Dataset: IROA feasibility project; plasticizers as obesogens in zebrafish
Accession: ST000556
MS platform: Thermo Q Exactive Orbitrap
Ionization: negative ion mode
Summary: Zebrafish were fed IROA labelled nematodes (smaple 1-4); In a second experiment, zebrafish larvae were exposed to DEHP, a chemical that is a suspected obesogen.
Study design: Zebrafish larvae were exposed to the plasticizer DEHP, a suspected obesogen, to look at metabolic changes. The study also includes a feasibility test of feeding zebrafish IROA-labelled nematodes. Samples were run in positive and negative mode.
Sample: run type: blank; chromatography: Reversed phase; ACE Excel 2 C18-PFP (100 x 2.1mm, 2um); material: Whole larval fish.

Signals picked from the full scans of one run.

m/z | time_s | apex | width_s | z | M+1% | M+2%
334.923 | 38 | 3.6e5 | 2 | 1 | 9 | -
91.003 | 38 | 2.3e6 | 37 | 1 | 3 | -
654.866 | 38 | 4.3e5 | 2 | 1 | 41 | -
358.921 | 38 | 3.0e5 | 2 | 1 | 10 | -
790.848 | 38 | 2.9e5 | 2 | 1 | 79 | -
246.944 | 39 | 1.6e6 | 2 | - | - | -
96.960 | 39 | 6.4e5 | 1 | - | - | -
450.907 | 39 | 5.8e5 | 2 | - | - | -
518.896 | 39 | 4.7e5 | 2 | 1 | 15 | -
586.880 | 39 | 4.3e5 | 2 | 1 | 25 | -
380.904 | 39 | 3.6e5 | 2 | - | - | -
186.929 | 39 | 2.9e5 | 1 | - | - | -
448.892 | 39 | 2.7e5 | 2 | 1 | 11 | -
164.947 | 39 | 2.6e5 | 1 | - | - | -
858.834 | 39 | 2.6e5 | 2 | 1 | 61 | -
516.878 | 39 | 2.3e5 | 2 | 1 | 22 | -
584.868 | 39 | 2.2e5 | 2 | - | - | -
656.882 | 39 | 2.8e6 | 2 | 1 | 12 | 4
724.872 | 39 | 2.6e6 | 2 | 1 | 14 | 4
792.856 | 39 | 2.1e6 | 2 | 1 | 14 | -
314.933 | 39 | 1.7e6 | 2 | 1 | 6 | -
860.843 | 39 | 1.2e6 | 1 | 1 | 16 | -
758.869 | 39 | 1.0e6 | 1 | 1 | 12 | -
928.837 | 39 | 9.8e5 | 1 | 1 | 13 | -
826.849 | 39 | 7.1e5 | 1 | 1 | 22 | -
382.921 | 39 | 5.9e5 | 2 | 1 | 9 | -
690.881 | 39 | 5.1e5 | 1 | 1 | 14 | -
894.842 | 39 | 4.9e5 | 1 | - | - | -
722.859 | 39 | 4.2e5 | 2 | 1 | 59 | -
254.916 | 39 | 4.0e5 | 1 | - | - | -
962.834 | 39 | 3.1e5 | 1 | - | - | -
996.821 | 39 | 2.7e5 | 1 | - | - | -
793.364 | 39 | 2.6e5 | 1 | 2 | 108 | -
322.903 | 39 | 2.6e5 | 1 | - | - | -
827.357 | 39 | 2.4e5 | 1 | 2 | 65 | -
759.366 | 39 | 2.3e5 | 1 | 2 | 55 | -
861.346 | 39 | 2.2e5 | 1 | 2 | 93 | -
926.826 | 39 | 2.2e5 | 1 | 1 | 51 | -
112.985 | 39 | 5.0e7 | 2 | 1 | 2 | 1
248.960 | 39 | 1.9e7 | 2 | 1 | 5 | 2
316.946 | 39 | 1.5e7 | 2 | 1 | 6 | 3
384.936 | 39 | 9.1e6 | 2 | 1 | 7 | 3
180.972 | 39 | 9.1e6 | 2 | 1 | 4 | 1
452.921 | 39 | 8.3e6 | 2 | 1 | 8 | 3
520.909 | 39 | 6.1e6 | 2 | 1 | 10 | 4
588.895 | 39 | 4.9e6 | 2 | 1 | 11 | 4
578.871 | 39 | 1.3e6 | 1 | - | - | -
646.858 | 39 | 1.1e6 | 1 | - | - | -
714.844 | 39 | 8.7e5 | 1 | - | - | -
580.865 | 39 | 5.1e5 | 1 | - | - | -
753.849 | 39 | 3.1e5 | 1 | - | - | -
719.854 | 39 | 2.3e5 | 1 | - | - | -
306.918 | 39 | 6.3e6 | 1 | 1 | 4 | 32
374.907 | 39 | 3.1e6 | 1 | 1 | 6 | 33
442.892 | 39 | 2.4e6 | 1 | - | - | -
510.879 | 39 | 1.8e6 | 1 | - | - | -
500.855 | 39 | 1.1e6 | 1 | - | - | -
444.892 | 39 | 8.1e5 | 1 | - | - | -
502.849 | 39 | 7.5e5 | 1 | - | - | -
512.878 | 39 | 6.4e5 | 1 | - | - | -
304.903 | 39 | 3.9e5 | 1 | - | - | -
236.916 | 39 | 3.0e5 | 1 | - | - | -
238.931 | 40 | 6.3e6 | 1 | 1 | 4 | 30
170.944 | 40 | 2.5e6 | 1 | - | - | -
364.878 | 40 | 2.0e6 | 1 | - | - | -
432.864 | 40 | 1.3e6 | 1 | - | - | -
366.873 | 40 | 1.3e6 | 1 | - | - | -
172.941 | 40 | 9.1e5 | 1 | - | - | -
490.823 | 40 | 8.3e5 | 1 | - | - | -
434.861 | 40 | 8.1e5 | 1 | - | - | -
492.820 | 40 | 7.8e5 | 1 | - | - | -
146.946 | 40 | 6.1e5 | 1 | - | - | -
550.777 | 40 | 6.1e5 | 1 | - | - | -
560.805 | 40 | 6.0e5 | 1 | - | - | -
558.809 | 40 | 5.7e5 | 1 | - | - | -
548.784 | 40 | 4.7e5 | 1 | - | - | -
552.775 | 40 | 3.3e5 | 1 | - | - | -
294.874 | 40 | 2.3e5 | 1 | - | - | -
368.870 | 40 | 2.1e5 | 1 | - | - | -
296.889 | 40 | 4.9e6 | 1 | 1 | 3 | 64
228.903 | 40 | 4.5e6 | 1 | 1 | 2 | 65
354.847 | 40 | 1.7e6 | 1 | - | - | -
356.846 | 40 | 1.7e6 | 1 | - | - | -
424.833 | 40 | 9.8e5 | 1 | - | - | -
482.791 | 40 | 9.5e5 | 1 | - | - | -
422.836 | 40 | 8.7e5 | 1 | - | - | -
480.795 | 40 | 7.3e5 | 1 | - | - | -
412.807 | 40 | 7.3e5 | 1 | - | - | -
600.705 | 40 | 7.1e5 | 1 | - | - | -
540.752 | 40 | 6.8e5 | 1 | - | - | -
608.738 | 40 | 6.1e5 | 1 | - | - | -
358.843 | 40 | 5.5e5 | 1 | - | - | -
300.883 | 40 | 5.0e5 | 1 | - | - | -
232.896 | 40 | 4.7e5 | 1 | - | - | -
484.789 | 40 | 4.6e5 | 1 | - | - | -
542.749 | 40 | 4.4e5 | 1 | - | - | -
538.755 | 40 | 4.1e5 | 1 | - | - | -
666.699 | 40 | 3.8e5 | 1 | - | - | -
658.666 | 40 | 3.8e5 | 1 | - | - | -
610.737 | 40 | 3.6e5 | 1 | - | - | -
668.696 | 40 | 3.5e5 | 1 | - | - | -
606.743 | 40 | 3.4e5 | 1 | - | - | -
596.714 | 40 | 3.1e5 | 1 | - | - | -
426.830 | 40 | 3.1e5 | 1 | - | - | -
284.845 | 40 | 2.7e5 | 1 | - | - | -
102.956 | 40 | 2.0e7 | 2 | 1 | 1 | 38
286.861 | 40 | 5.6e6 | 1 | 1 | 2 | 98
346.817 | 40 | 2.3e6 | 1 | - | - | -
290.855 | 40 | 1.7e6 | 1 | - | - | -
472.762 | 40 | 1.1e6 | 1 | - | - | -
414.803 | 40 | 1.0e6 | 1 | - | - | -
588.678 | 40 | 7.8e5 | 1 | - | - | -
530.721 | 40 | 7.7e5 | 1 | - | - | -
590.675 | 40 | 7.0e5 | 1 | - | - | -
598.707 | 40 | 6.8e5 | 1 | - | - | -
474.761 | 40 | 6.6e5 | 1 | - | - | -
532.720 | 40 | 6.2e5 | 1 | - | - | -
470.766 | 40 | 5.6e5 | 1 | - | - | -
416.801 | 40 | 5.0e5 | 1 | - | - | -
648.633 | 40 | 4.7e5 | 1 | - | - | -
592.673 | 40 | 4.3e5 | 1 | - | - | -
528.727 | 40 | 3.6e5 | 1 | - | - | -
706.595 | 40 | 2.9e5 | 1 | - | - | -
586.687 | 40 | 2.6e5 | 1 | - | - | -
650.634 | 40 | 2.5e5 | 1 | - | - | -
534.714 | 40 | 2.5e5 | 1 | - | - | -
716.623 | 40 | 2.3e5 | 1 | - | - | -
292.853 | 40 | 2.1e5 | 1 | - | - | -
160.915 | 40 | 2.4e6 | 2 | - | - | -
344.819 | 40 | 1.7e6 | 1 | - | - | -
162.913 | 40 | 1.6e6 | 3 | - | - | -
178.978 | 40 | 1.6e6 | 1 | - | - | -
404.776 | 40 | 1.1e6 | 2 | - | - | -
348.813 | 40 | 1.0e6 | 2 | - | - | -
520.695 | 40 | 8.0e5 | 2 | 1 | 13 | 103
406.772 | 40 | 7.3e5 | 2 | - | - | -
402.779 | 40 | 7.2e5 | 2 | - | - | -
460.737 | 40 | 7.0e5 | 2 | - | - | -
206.972 | 40 | 4.8e5 | 1 | - | - | -
144.904 | 40 | 4.1e5 | 1 | - | - | -
646.641 | 40 | 3.8e5 | 1 | - | - | -
696.567 | 40 | 3.8e5 | 2 | 1 | 33 | 86
146.901 | 40 | 3.0e5 | 1 | - | - | -
604.615 | 40 | 3.0e5 | 2 | - | - | -
152.978 | 40 | 2.6e5 | 1 | - | - | -
164.909 | 40 | 2.6e5 | 2 | - | - | -
188.894 | 40 | 2.6e5 | 1 | - | - | -
150.982 | 40 | 2.3e5 | 1 | - | - | -
408.770 | 40 | 2.2e5 | 2 | - | - | -
190.891 | 40 | 2.2e5 | 1 | - | - | -
350.811 | 40 | 2.1e5 | 1 | - | - | -
136.872 | 40 | 2.0e5 | 1 | - | - | -
278.830 | 40 | 1.1e7 | 2 | 1 | 1 | 49
218.874 | 40 | 4.9e6 | 2 | - | - | -
220.871 | 40 | 4.8e6 | 2 | - | - | -
222.868 | 40 | 1.6e6 | 2 | - | - | -
462.736 | 40 | 1.2e6 | 2 | - | - | -
464.730 | 40 | 1.0e6 | 2 | - | - | -
578.654 | 40 | 9.3e5 | 2 | 1 | 17 | 109
582.648 | 40 | 6.6e5 | 2 | - | - | -
638.606 | 40 | 6.4e5 | 2 | 1 | 28 | 50
466.727 | 40 | 5.0e5 | 2 | - | - | -
524.688 | 40 | 4.5e5 | 2 | - | - | -
518.695 | 40 | 4.2e5 | 1 | - | - | -
636.611 | 40 | 3.9e5 | 2 | - | - | -
814.485 | 40 | 3.3e5 | 2 | - | - | -
576.657 | 40 | 3.0e5 | 1 | - | - | -
633.593 | 40 | 3.0e5 | 1 | - | - | -
172.831 | 40 | 2.5e5 | 2 | - | - | -
168.836 | 40 | 2.4e5 | 2 | - | - | -
694.569 | 40 | 2.4e5 | 2 | - | - | -
575.637 | 40 | 2.2e5 | 1 | - | - | -
691.548 | 40 | 2.1e5 | 1 | - | - | -
662.572 | 40 | 2.1e5 | 2 | - | - | -
276.832 | 41 | 8.6e6 | 2 | 1 | 2 | -
336.788 | 41 | 3.8e6 | 2 | - | - | -
80.974 | 41 | 2.6e6 | 1 | - | - | -
338.784 | 41 | 2.3e6 | 2 | - | - | -
334.792 | 41 | 2.2e6 | 2 | - | - | -
282.823 | 41 | 1.1e6 | 2 | - | - | -
392.750 | 41 | 9.6e5 | 2 | - | - | -
628.578 | 41 | 8.6e5 | 2 | - | - | -
688.537 | 41 | 8.0e5 | 2 | - | - | -
340.783 | 41 | 7.8e5 | 2 | - | - | -
599.599 | 41 | 4.0e5 | 2 | - | - | -
657.556 | 41 | 3.8e5 | 2 | - | - | -
170.833 | 41 | 3.7e5 | 2 | - | - | -
812.486 | 41 | 3.2e5 | 2 | - | - | -
600.597 | 41 | 3.1e5 | 2 | - | - | -
598.602 | 41 | 3.0e5 | 2 | - | - | -
712.499 | 41 | 3.0e5 | 2 | - | - | -
605.612 | 41 | 2.3e5 | 1 | 1 | 53 | -
754.528 | 41 | 2.3e5 | 2 | - | - | -
664.569 | 41 | 2.0e5 | 1 | 1 | 66 | -
570.619 | 41 | 2.0e6 | 2 | - | - | -
394.747 | 41 | 1.6e6 | 2 | - | - | -
630.576 | 41 | 7.4e5 | 2 | - | - | -
802.457 | 41 | 6.8e5 | 2 | - | - | -
508.673 | 41 | 4.4e5 | 2 | - | - | -
659.555 | 41 | 3.2e5 | 2 | - | - | -
816.476 | 41 | 2.5e5 | 2 | - | - | -
663.569 | 41 | 2.4e5 | 2 | - | - | -
745.490 | 41 | 2.3e5 | 2 | - | - | -
922.360 | 41 | 2.3e5 | 2 | - | - | -
717.512 | 41 | 2.0e5 | 2 | - | - | -
454.704 | 41 | 2.2e6 | 2 | - | - | -
512.662 | 41 | 1.7e6 | 2 | 1 | 11 | 60
568.621 | 41 | 1.4e6 | 2 | 1 | 15 | -
456.700 | 41 | 1.2e6 | 2 | - | - | -
746.495 | 41 | 4.5e5 | 2 | 1 | 48 | 63
808.442 | 41 | 4.3e5 | 2 | - | - | -
690.529 | 41 | 4.0e5 | 2 | - | - | -
632.571 | 41 | 3.7e5 | 2 | - | - | -
684.536 | 41 | 3.5e5 | 2 | - | - | -
800.458 | 41 | 3.3e5 | 1 | - | - | -
916.346 | 41 | 3.0e5 | 2 | 1 | 73 | -
689.530 | 41 | 2.4e5 | 1 | - | - | -
832.425 | 41 | 2.1e5 | 1 | - | - | -
584.642 | 41 | 2.0e5 | 2 | - | - | -
860.401 | 41 | 2.0e5 | 2 | - | - | -
833.427 | 41 | 2.0e5 | 2 | - | - | -
924.369 | 41 | 2.0e5 | 2 | - | - | -
452.706 | 41 | 2.4e6 | 2 | - | - | -
572.615 | 41 | 1.5e6 | 2 | - | - | -
396.745 | 41 | 1.4e6 | 2 | - | - | -
686.539 | 41 | 6.8e5 | 2 | 1 | 53 | -
574.613 | 41 | 6.7e5 | 2 | - | - | -
652.544 | 41 | 6.2e5 | 2 | - | - | -
683.518 | 41 | 5.7e5 | 2 | - | - | -
398.742 | 41 | 5.6e5 | 2 | - | - | -
682.520 | 41 | 5.6e5 | 1 | - | - | -
624.562 | 41 | 5.3e5 | 2 | - | - | -
655.539 | 41 | 5.1e5 | 2 | - | - | -
626.581 | 41 | 5.1e5 | 2 | 1 | 54 | -
594.586 | 41 | 4.9e5 | 2 | - | - | -
741.481 | 41 | 4.5e5 | 2 | - | - | -
458.698 | 41 | 4.4e5 | 2 | - | - | -
566.627 | 41 | 4.3e5 | 2 | - | - | -
740.476 | 41 | 4.3e5 | 1 | - | - | -
516.653 | 41 | 3.8e5 | 2 | - | - | -
744.496 | 41 | 3.8e5 | 2 | - | - | -
658.555 | 41 | 3.8e5 | 2 | - | - | -
829.414 | 41 | 3.0e5 | 2 | - | - | -
970.300 | 41 | 2.8e5 | 1 | - | - | -
864.412 | 41 | 2.6e5 | 2 | - | - | -
660.551 | 41 | 2.4e5 | 2 | - | - | -
862.413 | 41 | 2.3e5 | 2 | - | - | -
918.358 | 41 | 2.2e5 | 2 | - | - | -
92.928 | 41 | 6.3e7 | 3 | - | - | -
96.922 | 41 | 7.2e6 | 3 | - | - | -
510.666 | 41 | 1.4e6 | 2 | - | - | -
450.708 | 41 | 1.1e6 | 2 | - | - | -
804.450 | 41 | 9.9e5 | 2 | 1 | 23 | 77
653.543 | 41 | 6.8e5 | 2 | - | - | -
625.561 | 41 | 6.3e5 | 2 | - | - | -
623.566 | 41 | 6.0e5 | 2 | - | - | -
595.586 | 41 | 5.7e5 | 2 | - | - | -
593.589 | 41 | 4.8e5 | 2 | - | - | -
739.472 | 41 | 4.3e5 | 1 | - | - | -
629.579 | 41 | 4.3e5 | 2 | - | - | -
507.648 | 41 | 3.8e5 | 2 | - | - | -
565.605 | 41 | 3.7e5 | 2 | - | - | -
601.592 | 41 | 3.1e5 | 2 | 1 | 46 | -
830.411 | 41 | 3.0e5 | 2 | 1 | 68 | -
801.434 | 41 | 2.7e5 | 2 | - | - | -
567.605 | 41 | 2.3e5 | 3 | - | - | -
857.392 | 41 | 2.3e5 | 1 | - | - | -
858.378 | 41 | 2.2e5 | 2 | - | - | -
920.358 | 41 | 2.2e5 | 2 | - | - | -
94.924 | 42 | 4.2e7 | 3 | - | - | -
654.541 | 42 | 6.2e5 | 2 | - | - | -
742.475 | 42 | 4.4e5 | 2 | 1 | 58 | -
596.579 | 42 | 4.0e5 | 2 | 1 | 57 | -
771.456 | 42 | 2.8e5 | 2 | 1 | 74 | 53
711.499 | 42 | 2.3e5 | 2 | - | - | -
571.618 | 42 | 2.0e5 | 2 | - | - | -
685.519 | 42 | 2.9e5 | 2 | - | - | -
769.457 | 42 | 2.1e5 | 2 | - | - | -
214.836 | 42 | 1.4e6 | 3 | - | - | -
770.451 | 42 | 2.3e5 | 2 | - | - | -
268.800 | 42 | 3.6e7 | 3 | - | - | -
270.798 | 42 | 2.2e7 | 3 | - | - | -
266.803 | 42 | 2.2e7 | 3 | - | - | -
150.887 | 42 | 1.8e7 | 3 | - | - | -
152.883 | 42 | 1.7e7 | 3 | - | - | -
210.842 | 42 | 1.3e7 | 3 | - | - | -
208.846 | 42 | 1.0e7 | 3 | - | - | -
272.794 | 42 | 7.3e6 | 3 | - | - | -
212.839 | 42 | 6.5e6 | 3 | - | - | -
154.881 | 42 | 5.6e6 | 3 | - | - | -
324.763 | 42 | 5.3e6 | 3 | - | - | -
798.419 | 42 | 1.8e6 | 2 | 1 | 20 | 45
649.526 | 42 | 1.7e6 | 2 | - | - | -
736.467 | 42 | 1.5e6 | 2 | 1 | 69 | 66
650.523 | 42 | 1.3e6 | 2 | 1 | 53 | 40
556.597 | 42 | 1.2e6 | 3 | - | - | -
274.792 | 42 | 1.2e6 | 3 | - | - | -
617.550 | 42 | 1.1e6 | 2 | - | - | -
646.530 | 42 | 8.7e5 | 2 | - | - | -
823.398 | 42 | 7.8e5 | 2 | - | - | -
825.397 | 42 | 7.4e5 | 2 | 1 | 80 | -
390.710 | 42 | 7.1e5 | 2 | - | - | -
708.486 | 42 | 6.9e5 | 1 | 1 | 71 | 42
156.877 | 42 | 6.6e5 | 3 | - | - | -
587.575 | 42 | 5.1e5 | 1 | - | - | -
968.298 | 42 | 5.1e5 | 2 | 1 | 46 | -
972.296 | 42 | 4.7e5 | 2 | 1 | 30 | -
740.457 | 42 | 4.7e5 | 1 | - | - | -
821.407 | 42 | 3.3e5 | 2 | - | - | -
911.001 | 42 | 3.0e5 | 1 | 3 | 146 | -
966.299 | 42 | 2.7e5 | 1 | 1 | 48 | -
672.517 | 42 | 2.3e5 | 2 | - | - | -
788.428 | 42 | 2.2e5 | 2 | - | - | -
971.294 | 42 | 2.1e5 | 2 | - | - | -
848.389 | 42 | 2.1e5 | 1 | 1 | 46 | -
326.759 | 42 | 1.0e7 | 3 | - | - | -
328.757 | 42 | 8.0e6 | 3 | - | - | -
560.591 | 42 | 6.4e6 | 2 | - | - | -
562.586 | 42 | 5.3e6 | 2 | 1 | 4 | 56
502.633 | 42 | 5.3e6 | 2 | 1 | 19 | 68
442.676 | 42 | 5.1e6 | 2 | - | - | -
558.595 | 42 | 4.2e6 | 2 | 1 | 9 | -
500.637 | 42 | 4.1e6 | 2 | - | - | -
794.425 | 42 | 3.7e6 | 2 | 1 | 21 | 81
330.753 | 42 | 3.6e6 | 3 | - | - | -
618.549 | 42 | 3.4e6 | 2 | 1 | 54 | 103
678.503 | 42 | 2.7e6 | 2 | 1 | 39 | 62
792.422 | 42 | 2.6e6 | 2 | 1 | 26 | -
676.505 | 42 | 2.3e6 | 2 | 1 | 58 | -
648.530 | 42 | 2.0e6 | 2 | - | - | -
440.681 | 42 | 1.9e6 | 2 | - | - | -
622.542 | 42 | 1.8e6 | 2 | 1 | 17 | 34
590.569 | 42 | 1.5e6 | 1 | - | - | -
616.554 | 42 | 1.4e6 | 2 | - | - | -
647.529 | 42 | 1.4e6 | 2 | - | - | -
589.573 | 42 | 1.3e6 | 1 | - | - | -
591.566 | 42 | 1.3e6 | 1 | - | - | -
498.640 | 42 | 1.2e6 | 2 | 1 | 13 | -
790.426 | 42 | 1.1e6 | 2 | 1 | 21 | -
674.514 | 42 | 1.0e6 | 2 | 1 | 61 | -
566.580 | 42 | 1.0e6 | 2 | - | - | -
735.464 | 42 | 1.0e6 | 2 | - | - | -
734.463 | 42 | 9.7e5 | 2 | - | - | -
592.563 | 42 | 9.4e5 | 1 | 1 | 50 | -
854.376 | 42 | 9.0e5 | 2 | 1 | 39 | 53
332.751 | 42 | 9.0e5 | 3 | - | - | -
765.446 | 42 | 8.6e5 | 1 | - | - | -
501.633 | 42 | 8.5e5 | 2 | - | - | -
682.498 | 42 | 8.2e5 | 1 | - | - | -
588.569 | 42 | 8.0e5 | 2 | - | - | -
852.378 | 42 | 7.8e5 | 2 | 1 | 65 | -
912.335 | 42 | 7.7e5 | 2 | 1 | 49 | 70
824.398 | 42 | 7.5e5 | 2 | - | - | -
766.441 | 42 | 6.9e5 | 1 | - | - | -
764.443 | 42 | 6.6e5 | 1 | - | - | -
910.337 | 42 | 6.5e5 | 2 | 1 | 66 | -
706.488 | 42 | 6.3e5 | 2 | - | - | -
707.486 | 42 | 6.2e5 | 2 | - | - | -
822.402 | 42 | 5.9e5 | 2 | - | - | -
767.437 | 42 | 5.9e5 | 1 | 1 | 70 | 44
561.587 | 42 | 5.5e5 | 1 | - | - | -
850.387 | 42 | 5.2e5 | 1 | 1 | 61 | -
508.623 | 42 | 5.2e5 | 2 | - | - | -
705.491 | 42 | 4.8e5 | 1 | - | - | -
763.441 | 42 | 4.2e5 | 1 | - | - | -
645.534 | 42 | 4.2e5 | 2 | - | - | -
881.361 | 42 | 4.0e5 | 2 | 1 | 85 | 89
450.667 | 42 | 3.5e5 | 2 | - | - | -
733.467 | 42 | 3.4e5 | 1 | - | - | -
704.488 | 42 | 3.3e5 | 1 | - | - | -
908.347 | 42 | 3.2e5 | 1 | 1 | 84 | -
880.358 | 42 | 3.2e5 | 1 | - | - | -
732.465 | 42 | 2.8e5 | 2 | - | - | -
916.330 | 42 | 2.7e5 | 1 | - | - | -
568.581 | 42 | 2.4e5 | 2 | - | - | -
762.449 | 42 | 2.3e5 | 2 | - | - | -
444.674 | 43 | 5.8e6 | 2 | - | - | -
384.718 | 43 | 4.2e6 | 2 | - | - | -
386.715 | 43 | 4.1e6 | 2 | - | - | -
446.669 | 43 | 3.7e6 | 2 | - | - | -
388.711 | 43 | 2.0e6 | 3 | - | - | -
382.722 | 43 | 1.9e6 | 2 | - | - | -
506.622 | 43 | 1.6e6 | 3 | - | - | -
448.668 | 43 | 1.5e6 | 2 | - | - | -
614.555 | 43 | 3.5e5 | 2 | 1 | 43 | -
80.974 | 43 | 6.5e6 | 4 | 1 | 1 | 47
168.850 | 43 | 4.5e5 | 1 | 1 | 15 | 96
162.839 | 44 | 1.7e6 | 2 | 1 | 3 | 34
160.842 | 44 | 1.7e6 | 2 | - | - | -
132.030 | 44 | 2.7e5 | 2 | - | - | -
201.802 | 45 | 5.8e5 | 3 | - | - | -
140.994 | 45 | 4.5e5 | 2 | 1 | 19 | 39
139.997 | 45 | 2.1e5 | 2 | - | - | -
197.807 | 45 | 4.7e6 | 4 | 1 | 2 | 54
195.810 | 45 | 3.8e6 | 4 | 1 | 2 | -
202.999 | 45 | 1.8e6 | 2 | - | - | -
202.002 | 45 | 1.3e6 | 2 | - | - | -
177.002 | 45 | 1.0e6 | 2 | 1 | 2 | 2
176.005 | 45 | 5.0e5 | 2 | - | - | -
247.004 | 45 | 3.7e5 | 2 | - | - | -
